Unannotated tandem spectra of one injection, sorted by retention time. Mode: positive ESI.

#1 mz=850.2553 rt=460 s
MID-SIZE PEAKS: 284.997, 357.061, 372.093, 429.083. BIG PEAKS: 223.047, 299.050, 355.062, 356.062, 359.019, 371.094.

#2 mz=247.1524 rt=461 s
SMALL PEAKS: 83.031, 165.093, 189.097. MID-SIZE PEAKS: 107.033, 125.063, 148.064. BIG PEAKS: 124.061.

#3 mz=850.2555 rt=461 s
MID-SIZE PEAKS: 223.047, 284.999, 356.064, 357.063, 445.117. BIG PEAKS: 299.050, 355.060, 359.020, 371.094, 429.085.

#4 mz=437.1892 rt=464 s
SMALL PEAKS: 434.288. MID-SIZE PEAKS: 100.084, 379.203, 435.195, 435.233, 435.268. BIG PEAKS: 437.189.

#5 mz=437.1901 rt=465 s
MID-SIZE PEAKS: 114.101, 124.060, 135.093, 153.029, 193.065, 209.061, 435.224. BIG PEAKS: 437.188.

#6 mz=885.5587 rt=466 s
SMALL PEAKS: 593.281, 826.536. MID-SIZE PEAKS: 547.242, 575.263, 606.240, 607.254, 608.256, 722.628, 825.528. BIG PEAKS: 885.558.

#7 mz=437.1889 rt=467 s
SMALL PEAKS: 123.016, 335.110. MID-SIZE PEAKS: 223.077, 435.220. BIG PEAKS: 437.188.

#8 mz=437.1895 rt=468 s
MID-SIZE PEAKS: 123.014, 193.063, 202.198, 249.094, 434.288, 435.165, 435.208, 435.287. BIG PEAKS: 437.189.

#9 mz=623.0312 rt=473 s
MID-SIZE PEAKS: 393.964, 413.973, 415.967, 455.984, 475.989, 541.008. BIG PEAKS: 477.987, 540.004, 558.015, 623.032.

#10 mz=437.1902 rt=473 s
SMALL PEAKS: 153.026, 191.087, 209.060, 249.094, 434.251, 435.194, 435.385. MID-SIZE PEAKS: 435.231, 435.273. BIG PEAKS: 437.189.

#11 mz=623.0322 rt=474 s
MID-SIZE PEAKS: 331.945, 393.964, 415.965, 455.984, 475.990, 541.006. BIG PEAKS: 477.986, 540.003, 558.015, 623.032.

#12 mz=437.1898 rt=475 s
SMALL PEAKS: 295.141, 303.105, 379.191. MID-SIZE PEAKS: 237.097, 435.231. BIG PEAKS: 437.188.

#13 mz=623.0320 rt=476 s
MID-SIZE PEAKS: 331.943, 393.961, 413.969, 455.983, 475.989, 541.006. BIG PEAKS: 477.986, 540.003, 558.015, 623.031.

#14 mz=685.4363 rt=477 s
SMALL PEAKS: 682.633. MID-SIZE PEAKS: 262.239, 263.223, 280.250, 664.628, 665.625, 682.601, 683.588, 683.638. BIG PEAKS: 685.438.

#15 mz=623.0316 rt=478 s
MID-SIZE PEAKS: 393.964, 413.971, 415.965, 455.983, 475.989, 541.004. BIG PEAKS: 477.986, 540.004, 558.015, 623.032.

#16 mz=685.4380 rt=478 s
SMALL PEAKS: 300.279, 646.623, 666.642, 682.548, 683.542. MID-SIZE PEAKS: 280.256, 298.260, 664.626, 683.595. BIG PEAKS: 685.437.

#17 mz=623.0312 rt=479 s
MID-SIZE PEAKS: 331.944, 393.965, 413.972, 415.967, 455.983, 475.989. BIG PEAKS: 477.985, 540.004, 558.016, 623.032.

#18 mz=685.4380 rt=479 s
SMALL PEAKS: 646.610, 682.562. MID-SIZE PEAKS: 133.078, 262.239, 280.253, 664.625, 665.630, 683.556, 683.619. BIG PEAKS: 685.437.

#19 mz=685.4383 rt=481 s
SMALL PEAKS: 159.096, 262.237, 666.634, 682.587, 683.573. MID-SIZE PEAKS: 223.077, 280.252, 298.263, 665.624. BIG PEAKS: 685.438.

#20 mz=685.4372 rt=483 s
SMALL PEAKS: 682.634. MID-SIZE PEAKS: 262.237, 280.252, 281.254, 300.275, 664.623, 665.623, 682.552, 683.568. BIG PEAKS: 685.437.

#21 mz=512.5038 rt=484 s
MID-SIZE PEAKS: 197.060, 228.219, 257.255, 274.264, 284.259, 311.283, 509.191. BIG PEAKS: 256.249, 283.253, 512.501.

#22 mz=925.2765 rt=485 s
MID-SIZE PEAKS: 223.049, 372.095, 430.083, 445.114. BIG PEAKS: 299.051, 355.062, 356.064, 359.022, 371.093, 429.083.

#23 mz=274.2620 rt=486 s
SMALL PEAKS: 257.253. MID-SIZE PEAKS: 88.045, 102.063, 106.058, 230.233, 254.234, 256.249. BIG PEAKS: 274.261.

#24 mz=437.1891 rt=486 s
MID-SIZE PEAKS: 64.946, 197.062, 235.114, 237.092, 361.162, 434.182, 435.191, 435.226, 435.263. BIG PEAKS: 437.190.

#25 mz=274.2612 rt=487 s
SMALL PEAKS: 255.237. MID-SIZE PEAKS: 88.046, 102.063, 106.059, 212.219, 230.234, 254.233, 256.249, 272.243. BIG PEAKS: 274.262.

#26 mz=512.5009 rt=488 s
SMALL PEAKS: 311.281. MID-SIZE PEAKS: 228.216, 257.256, 274.262, 284.249, 295.136, 450.469. BIG PEAKS: 256.250, 283.251, 512.503.

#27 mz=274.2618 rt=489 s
MID-SIZE PEAKS: 88.046, 212.218, 230.234, 254.235, 256.249. BIG PEAKS: 274.261.

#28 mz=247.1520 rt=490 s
SMALL PEAKS: 83.030, 125.066, 206.122. MID-SIZE PEAKS: 107.033, 148.065, 165.091. BIG PEAKS: 124.061.

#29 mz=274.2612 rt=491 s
SMALL PEAKS: 107.059, 212.223, 255.240. MID-SIZE PEAKS: 88.045, 106.059, 230.232, 254.235, 256.250. BIG PEAKS: 274.261.

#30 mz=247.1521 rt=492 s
SMALL PEAKS: 149.066, 189.096, 206.122. MID-SIZE PEAKS: 107.033, 125.066, 165.093. BIG PEAKS: 124.062, 148.064.

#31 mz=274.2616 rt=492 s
MID-SIZE PEAKS: 88.048, 100.047, 102.064, 106.059, 212.219, 230.237, 254.233, 272.246. BIG PEAKS: 256.253, 274.263.

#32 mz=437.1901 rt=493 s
MID-SIZE PEAKS: 124.058, 179.051, 195.079, 209.059, 251.112, 267.107, 377.206, 435.219, 435.266. BIG PEAKS: 437.189.

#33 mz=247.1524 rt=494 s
SMALL PEAKS: 83.029, 149.070, 189.095, 205.064. MID-SIZE PEAKS: 107.031, 125.065, 165.094. BIG PEAKS: 124.061, 148.063.

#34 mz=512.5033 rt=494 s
MID-SIZE PEAKS: 123.016, 257.253, 267.109, 274.264, 284.258, 311.282, 510.476. BIG PEAKS: 256.251, 283.251, 512.502.

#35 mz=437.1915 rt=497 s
MID-SIZE PEAKS: 207.087, 209.063, 237.092, 379.202, 381.143, 434.267, 435.224, 435.266, 435.306. BIG PEAKS: 437.189.

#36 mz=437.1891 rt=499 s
SMALL PEAKS: 157.041. MID-SIZE PEAKS: 207.081, 223.075, 419.190, 434.274, 435.202, 435.258. BIG PEAKS: 437.188.

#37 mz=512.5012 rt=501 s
MID-SIZE PEAKS: 209.063, 257.252, 274.265, 284.257, 311.283, 381.792, 510.499. BIG PEAKS: 256.250, 283.251, 512.498.

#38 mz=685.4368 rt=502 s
SMALL PEAKS: 683.563. BIG PEAKS: 685.438.

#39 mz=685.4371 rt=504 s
SMALL PEAKS: 685.587. BIG PEAKS: 685.437.

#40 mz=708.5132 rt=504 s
MID-SIZE PEAKS: 439.200, 664.458, 665.462. BIG PEAKS: 495.264, 496.266, 551.324, 552.330, 607.391, 608.395, 663.454.

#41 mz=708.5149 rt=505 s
MID-SIZE PEAKS: 439.201, 496.266, 665.461. BIG PEAKS: 495.262, 551.326, 552.329, 607.389, 608.395, 663.453, 664.455.

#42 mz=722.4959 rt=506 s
MID-SIZE PEAKS: 495.263, 496.267, 551.325, 552.329, 607.390, 608.395, 663.454, 664.458. BIG PEAKS: 685.437, 686.442.

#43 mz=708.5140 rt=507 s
MID-SIZE PEAKS: 439.203, 665.462. BIG PEAKS: 495.262, 496.266, 551.328, 552.331, 607.392, 608.393, 663.455, 664.461.

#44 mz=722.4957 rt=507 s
MID-SIZE PEAKS: 496.268, 552.332, 608.392, 663.453, 664.459. BIG PEAKS: 495.264, 551.328, 607.392, 685.437, 686.439.

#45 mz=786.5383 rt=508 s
SMALL PEAKS: 496.267. MID-SIZE PEAKS: 125.060, 495.261, 552.330, 608.392, 664.454. BIG PEAKS: 124.062, 551.328, 607.392, 663.454.

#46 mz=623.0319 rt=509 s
MID-SIZE PEAKS: 331.942, 393.965, 413.973, 415.969, 455.984, 475.989. BIG PEAKS: 477.986, 540.005, 558.016, 623.033.

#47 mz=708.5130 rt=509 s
MID-SIZE PEAKS: 439.198, 665.463. BIG PEAKS: 495.263, 496.265, 551.329, 552.331, 607.390, 608.396, 663.453, 664.456.

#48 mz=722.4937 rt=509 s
MID-SIZE PEAKS: 496.264, 552.330, 608.397, 663.456, 664.456. BIG PEAKS: 495.264, 551.327, 607.393, 685.437, 686.441.

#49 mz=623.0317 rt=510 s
MID-SIZE PEAKS: 331.945, 413.972, 415.966, 455.984, 475.992. BIG PEAKS: 393.965, 477.986, 540.004, 558.016, 623.032.

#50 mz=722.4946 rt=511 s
MID-SIZE PEAKS: 439.200, 496.270, 552.335, 608.396, 663.452. BIG PEAKS: 495.261, 551.327, 607.389, 685.437, 686.439.

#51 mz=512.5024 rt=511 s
SMALL PEAKS: 223.076. MID-SIZE PEAKS: 209.063, 228.217, 235.082, 257.254, 284.253, 311.283. BIG PEAKS: 256.250, 283.250, 512.501.

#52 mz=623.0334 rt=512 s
MID-SIZE PEAKS: 331.942, 393.965, 413.972, 415.966, 455.983, 475.990. BIG PEAKS: 477.985, 540.004, 558.014, 623.031.

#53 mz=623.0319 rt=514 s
MID-SIZE PEAKS: 351.950, 393.963, 413.968, 415.968, 455.985, 475.992, 558.012. BIG PEAKS: 477.985, 540.003, 623.030.

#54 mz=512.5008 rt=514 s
MID-SIZE PEAKS: 102.063, 209.060, 228.217, 257.252, 274.263, 284.257, 509.303. BIG PEAKS: 256.249, 283.250, 512.502.

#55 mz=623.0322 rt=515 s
MID-SIZE PEAKS: 331.941, 393.962, 413.971, 415.966, 455.983. BIG PEAKS: 475.989, 477.984, 540.003, 558.015, 623.031.

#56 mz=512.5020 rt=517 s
MID-SIZE PEAKS: 88.046, 123.017, 228.221, 237.092, 257.251, 274.267, 284.252. BIG PEAKS: 256.249, 283.250, 512.501.

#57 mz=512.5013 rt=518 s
MID-SIZE PEAKS: 88.047, 179.052, 257.253, 258.260, 274.263, 284.256, 510.497. BIG PEAKS: 256.249, 283.252, 512.500.

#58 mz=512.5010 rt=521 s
MID-SIZE PEAKS: 228.216, 254.229, 255.222, 257.255, 274.261, 284.253, 311.284. BIG PEAKS: 256.250, 283.253, 512.501.

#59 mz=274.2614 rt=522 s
MID-SIZE PEAKS: 70.032, 88.046, 212.218, 230.122, 254.235, 256.252, 272.241. BIG PEAKS: 274.261.

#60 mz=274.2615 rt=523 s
SMALL PEAKS: 88.046, 213.223. MID-SIZE PEAKS: 102.064, 106.058, 191.068, 212.220, 254.233, 256.249, 272.142. BIG PEAKS: 274.262.

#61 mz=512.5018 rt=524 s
MID-SIZE PEAKS: 88.046, 123.014, 195.081, 228.220, 274.267, 284.257. BIG PEAKS: 256.250, 257.256, 283.252, 512.501.

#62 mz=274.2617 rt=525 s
SMALL PEAKS: 86.029. MID-SIZE PEAKS: 88.046, 102.064, 106.060, 230.231, 254.233. BIG PEAKS: 256.250, 274.261.

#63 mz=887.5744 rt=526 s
MID-SIZE PEAKS: 531.238, 549.252, 559.235, 593.266, 608.262, 610.277. BIG PEAKS: 591.259, 592.261, 609.271, 887.571.

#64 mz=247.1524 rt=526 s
MID-SIZE PEAKS: 83.030, 125.065, 165.092. BIG PEAKS: 124.061, 148.064.

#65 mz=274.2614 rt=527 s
MID-SIZE PEAKS: 100.047, 106.058, 212.216, 230.237, 254.233, 256.249. BIG PEAKS: 274.262.

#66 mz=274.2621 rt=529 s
MID-SIZE PEAKS: 88.043, 106.057, 148.063, 191.065, 212.221, 230.230, 254.233, 272.244. BIG PEAKS: 256.249, 274.261.

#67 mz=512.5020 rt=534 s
MID-SIZE PEAKS: 123.016, 181.063, 257.255, 274.262, 284.253, 311.285, 450.460. BIG PEAKS: 256.250, 283.251, 512.501.

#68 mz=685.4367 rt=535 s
SMALL PEAKS: 265.238, 648.630, 683.457. MID-SIZE PEAKS: 264.254, 283.269, 300.281, 666.639, 667.646. BIG PEAKS: 282.266, 685.437.

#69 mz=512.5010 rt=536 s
MID-SIZE PEAKS: 102.063, 228.216, 257.253, 267.109, 274.264, 284.255, 311.284. BIG PEAKS: 256.250, 283.251, 512.503.

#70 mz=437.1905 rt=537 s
SMALL PEAKS: 261.139. MID-SIZE PEAKS: 137.033, 193.063, 237.099, 435.224, 435.265. BIG PEAKS: 437.187.

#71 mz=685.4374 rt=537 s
SMALL PEAKS: 252.259, 437.192. MID-SIZE PEAKS: 264.255, 282.269, 300.280, 648.636, 666.637, 667.645, 683.618. BIG PEAKS: 685.437.

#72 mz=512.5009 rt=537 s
MID-SIZE PEAKS: 179.047, 228.218, 257.254, 274.260, 284.256, 311.286, 510.502. BIG PEAKS: 256.249, 283.250, 512.499.

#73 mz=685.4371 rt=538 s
SMALL PEAKS: 265.244, 318.290, 648.638. MID-SIZE PEAKS: 264.256, 300.281, 666.641, 667.643, 683.612. BIG PEAKS: 282.269, 685.436.

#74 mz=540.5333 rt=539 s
MID-SIZE PEAKS: 257.253, 285.289, 312.288, 478.494, 538.521. BIG PEAKS: 256.249, 283.250, 284.283, 311.285, 540.534.

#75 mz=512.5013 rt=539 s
MID-SIZE PEAKS: 123.017, 228.219, 257.253, 274.257, 311.285, 336.793. BIG PEAKS: 256.250, 283.252, 284.258, 512.501.

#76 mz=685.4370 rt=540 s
SMALL PEAKS: 433.300. MID-SIZE PEAKS: 264.256, 283.271, 300.279, 648.627, 666.643, 667.644, 683.612. BIG PEAKS: 282.268, 685.438.

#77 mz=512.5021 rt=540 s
MID-SIZE PEAKS: 102.063, 228.219, 257.254, 274.264, 284.255, 311.285, 509.256. BIG PEAKS: 256.249, 283.251, 512.500.

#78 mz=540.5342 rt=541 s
MID-SIZE PEAKS: 257.252, 264.254, 312.288, 538.522. BIG PEAKS: 256.250, 283.252, 284.282, 311.284, 478.492, 540.536.

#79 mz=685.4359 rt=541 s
SMALL PEAKS: 668.651. MID-SIZE PEAKS: 252.256, 264.257, 265.250, 300.278, 301.279, 667.644. BIG PEAKS: 282.268, 666.641, 685.438.

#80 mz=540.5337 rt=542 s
MID-SIZE PEAKS: 257.255, 285.287, 312.287, 478.492, 538.526. BIG PEAKS: 256.249, 283.252, 284.282, 311.282, 540.534.

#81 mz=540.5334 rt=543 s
MID-SIZE PEAKS: 257.257, 312.286, 478.489, 479.493, 538.519. BIG PEAKS: 256.250, 283.250, 284.283, 311.284, 540.534.

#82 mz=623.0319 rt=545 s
MID-SIZE PEAKS: 331.944, 393.966, 413.972, 415.967, 455.984, 475.990. BIG PEAKS: 477.985, 540.005, 558.014, 623.033.

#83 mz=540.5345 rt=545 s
MID-SIZE PEAKS: 257.253, 282.268, 285.283, 478.491, 538.521. BIG PEAKS: 256.250, 283.251, 284.282, 311.283, 540.532.

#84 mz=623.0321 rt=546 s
MID-SIZE PEAKS: 331.945, 351.954, 393.963, 415.967, 455.983, 475.990. BIG PEAKS: 477.985, 540.004, 558.015, 623.032.

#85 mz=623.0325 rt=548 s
MID-SIZE PEAKS: 331.944, 393.964, 413.971, 415.965, 455.983, 475.988. BIG PEAKS: 477.985, 540.004, 558.017, 623.033.

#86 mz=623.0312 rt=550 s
MID-SIZE PEAKS: 331.944, 393.963, 413.969, 415.965, 455.984, 475.989. BIG PEAKS: 477.985, 540.004, 558.016, 623.031.

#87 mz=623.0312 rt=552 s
MID-SIZE PEAKS: 331.943, 393.964, 413.972, 455.985, 475.990, 541.005. BIG PEAKS: 477.986, 540.004, 558.015, 623.032.

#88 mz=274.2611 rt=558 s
SMALL PEAKS: 70.032, 102.064, 272.243. MID-SIZE PEAKS: 88.045, 124.062, 173.072, 230.125, 254.234, 256.252. BIG PEAKS: 274.262.

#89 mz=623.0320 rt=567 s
MID-SIZE PEAKS: 331.945, 393.964, 413.971, 415.968, 455.984, 475.991. BIG PEAKS: 477.985, 540.004, 558.016, 623.032.

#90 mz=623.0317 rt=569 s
MID-SIZE PEAKS: 393.964, 413.972, 415.966, 455.982, 475.990, 541.007. BIG PEAKS: 477.986, 540.004, 558.016, 623.031.

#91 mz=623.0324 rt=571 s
MID-SIZE PEAKS: 393.963, 413.972, 415.967, 455.983, 475.990, 541.008. BIG PEAKS: 477.986, 540.004, 558.015, 623.031.

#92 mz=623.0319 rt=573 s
MID-SIZE PEAKS: 393.964, 413.971, 415.967, 455.983, 475.990, 541.008. BIG PEAKS: 477.986, 540.004, 558.015, 623.032.

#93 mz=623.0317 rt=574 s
MID-SIZE PEAKS: 331.944, 393.964, 413.970, 415.966, 455.984, 475.989. BIG PEAKS: 477.986, 540.004, 558.015, 623.031.

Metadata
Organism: Trachymyrmex septentrionalis and its fungal garden
MS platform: impact HD
Material: fungus garden
Latitude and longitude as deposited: 34.93 N, 79.36 W
Extract: dichloromethane:methanol 2:1
Study: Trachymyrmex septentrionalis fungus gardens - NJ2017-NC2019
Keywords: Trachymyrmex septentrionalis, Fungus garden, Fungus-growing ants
